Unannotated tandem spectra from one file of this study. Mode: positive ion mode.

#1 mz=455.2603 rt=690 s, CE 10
25-100% | 455.2601
5-25% | 412.2542
0-5% | 371.2276 395.2277 395.0424

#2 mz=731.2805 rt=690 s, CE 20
25-100% | 403.1279 385.1174 555.2480
5-25% | 471.1178 561.1494 403.0827 445.1391 543.1396 501.1291 385.0725 421.1379 459.1170 325.0961 343.1072
0-5% | 431.1228 441.1065

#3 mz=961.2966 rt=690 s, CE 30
25-100% | 290.1389
5-25% | 168.1021
0-5% | 347.0567 469.0938 303.0666 291.1421

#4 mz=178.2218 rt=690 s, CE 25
25-100% | 132.0810 90.9718
5-25% | 72.9612 109.9887 92.9622 132.9697 134.9617 55.9346 154.9357 56.9648 172.9523 91.9782 88.0216
0-5% | 127.9798 150.0915 160.0757 155.0004 116.9747 121.0284 80.0496 150.0550 136.0759 114.0914 135.9679 131.9742 95.8986

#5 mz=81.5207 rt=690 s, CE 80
25-100% | 63.9424
5-25% | 56.9649
0-5% | 64.9424

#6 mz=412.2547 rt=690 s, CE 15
25-100% | 412.2543
0-5% | 87.0441 237.1108 236.0913 236.1275 133.0859

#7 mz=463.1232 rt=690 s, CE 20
25-100% | 403.0902 404.0883
5-25% | 173.0786 359.1003 421.1007 245.0685 287.0776 174.0818 227.0577 341.0897 463.1227 315.0740
0-5% | 299.0789 174.0290 343.0690 176.9694 329.0892 287.1395 327.0741

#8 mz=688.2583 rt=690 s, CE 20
25-100% | 399.1276
0-5% | 312.1210 290.1390

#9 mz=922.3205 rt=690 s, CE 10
25-100% | 511.1525 466.0949 633.1881 589.1996
5-25% | 290.1388 389.1154 312.1212 344.0586 124.1119
0-5% | 467.1628

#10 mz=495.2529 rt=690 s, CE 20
25-100% | 435.2202

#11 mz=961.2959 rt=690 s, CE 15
25-100% | 290.1388
5-25% | 672.1648 469.0935 592.1993 312.1204
0-5% | 291.1424 514.1523 636.1887 124.1119

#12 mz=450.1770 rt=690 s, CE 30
25-100% | 199.0755
0-5% | 213.0912 274.1074 274.1340

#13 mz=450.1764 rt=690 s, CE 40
25-100% | 199.0756
0-5% | 213.0913 181.0649 274.1074

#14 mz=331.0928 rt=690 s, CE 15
25-100% | 331.0928
0-5% | 184.0041 155.1047 202.0147

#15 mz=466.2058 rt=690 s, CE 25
25-100% | 234.1243 363.1671
5-25% | 216.1137 381.1775 260.1038
0-5% | 177.0552 319.1521 290.1030 389.1462

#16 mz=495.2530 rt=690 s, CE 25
25-100% | 435.2202

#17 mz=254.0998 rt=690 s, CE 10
25-100% | 254.1000
5-25% | 213.0445 231.0549
0-5% | 214.0527 85.0279 230.0709 235.1325 212.9956 154.0836 141.0155 231.8988 210.0359 221.0386 212.0337 212.9360 195.0340 236.9384 231.0311 232.0625 236.0911 232.0288 206.0810 237.1483 230.0419 109.1006 211.1076 130.0644 223.0247 230.8915 151.1112

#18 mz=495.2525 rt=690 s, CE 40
25-100% | 435.2200

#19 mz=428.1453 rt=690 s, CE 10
25-100% | 428.1455

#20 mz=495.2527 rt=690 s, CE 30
25-100% | 435.2199

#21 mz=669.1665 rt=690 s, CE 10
25-100% | 290.1386
5-25% | 669.1657
0-5% | 511.1525

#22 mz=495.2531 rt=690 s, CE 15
25-100% | 435.2200
5-25% | 495.2534

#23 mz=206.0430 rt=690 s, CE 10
25-100% | 206.0430 178.0483
0-5% | 132.0433 147.0427 116.0520 188.0804 129.0536

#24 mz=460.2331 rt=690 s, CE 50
25-100% | 284.2008
5-25% | 460.2325

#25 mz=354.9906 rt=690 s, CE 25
25-100% | 252.0173 331.9745 349.9852 270.0280 292.9634
5-25% | 313.9637 121.0270 314.0587 234.0066 224.0223 179.0686 274.9528 281.0915 178.0486 137.0584 303.9794 247.0158
0-5% | 332.9777 127.1216 161.1061 253.0211 332.0695 84.0792 226.0381 308.8996 130.0637 273.0313 242.0329 350.9881 310.9743 321.9901 213.0061 165.0535 128.1249 85.0268 141.0170

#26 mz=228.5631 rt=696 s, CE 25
25-100% | 163.9399 181.9505 119.9745 114.9708 163.9646 226.0604 195.0418 217.0552
5-25% | 224.0229 128.9853 91.9548 121.0278 186.9561 98.9746 146.9960 144.9803 203.0590 163.0023 145.9539 84.9590 162.9910 110.9747 208.0498 169.1221 185.0482 119.9499 204.0472 183.0915 206.0121 144.9913 186.9804 189.0416 131.0009 135.9448 56.9638 116.9853

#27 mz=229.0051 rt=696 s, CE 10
25-100% | 201.0099 229.0050 217.0552 226.0605
5-25% | 186.9830 208.0500
0-5% | 182.9993 158.9879 211.1329 218.0620

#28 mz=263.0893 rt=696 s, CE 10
25-100% | 263.0892
0-5% | 217.0254 245.1171 245.0930 217.0853 245.0800 245.1540 157.1107 181.0858 139.9047 244.1234 238.2361 70.0496 240.0336

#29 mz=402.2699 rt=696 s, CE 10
25-100% | 402.2704 371.2282
5-25% | 290.1385 384.1311 379.0818
0-5% | 190.0839 227.1263 361.0718 240.0324 191.1077 227.1647 369.3041 321.9596 241.8609 343.8021 111.8887 366.3088 338.1028 141.1162 143.8253 86.1003

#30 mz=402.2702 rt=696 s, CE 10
25-100% | 402.2706 371.2281
0-5% | 215.1027 227.1268 227.1644 209.1534 360.9884 177.1118 275.7788 166.8410 341.2359 62.9717 152.1273 316.7050 343.9715 70.9355 363.9406 196.1527 177.1273 170.9610 338.8554 100.9857 105.9915

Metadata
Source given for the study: Homo sapiens
Project: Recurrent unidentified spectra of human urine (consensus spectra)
